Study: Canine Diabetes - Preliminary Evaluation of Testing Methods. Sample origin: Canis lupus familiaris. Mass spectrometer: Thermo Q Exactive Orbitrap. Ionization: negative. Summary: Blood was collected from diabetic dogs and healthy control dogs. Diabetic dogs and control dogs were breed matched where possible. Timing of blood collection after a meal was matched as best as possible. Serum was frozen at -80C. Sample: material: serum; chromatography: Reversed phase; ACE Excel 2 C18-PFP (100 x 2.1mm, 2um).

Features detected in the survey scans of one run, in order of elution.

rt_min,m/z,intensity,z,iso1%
2.20,145.037,8.3e4,-,-
2.20,260.045,1.9e5,-,-
2.20,88.040,7.4e4,-,-
2.20,198.075,7.0e4,-,-
2.21,276.017,1.7e5,1,17
2.21,174.077,1.1e5,-,-
2.22,152.047,9.3e4,-,-
2.22,88.965,2.3e5,-,-
2.22,164.836,2.0e5,-,-
2.22,129.056,7.3e4,-,-
2.23,100.988,1.6e5,-,-
2.23,162.839,5.9e5,-,-
2.26,99.008,1.5e5,-,-
2.27,139.001,1.2e5,-,-
2.27,174.977,1.1e5,-,-
2.27,334.957,7.4e4,-,-
2.27,73.029,3.5e5,-,-
2.27,185.007,3.2e5,1,4
2.27,257.028,1.0e5,-,-
2.27,206.988,9.2e4,-,-
2.28,228.996,3.6e5,-,-
2.28,243.048,8.4e4,-,-
2.29,88.966,2.3e5,-,-
2.29,100.988,1.3e5,-,-
2.29,288.084,6.0e5,-,-
2.29,278.055,1.8e5,1,7
2.30,378.079,1.4e5,1,16
2.30,333.077,1.1e5,-,-
2.30,100.988,1.5e5,-,-
2.30,202.964,8.0e4,-,-
2.30,310.066,7.2e4,-,-
2.31,215.017,4.0e5,1,10
2.31,229.069,2.1e5,1,10
2.31,215.073,1.4e5,1,8
2.31,346.125,1.2e5,1,10
2.31,289.087,8.0e4,-,-
2.31,147.030,4.5e5,-,-
2.31,143.032,1.1e5,-,-
2.31,291.040,8.8e4,-,-
2.31,210.972,7.1e4,-,-
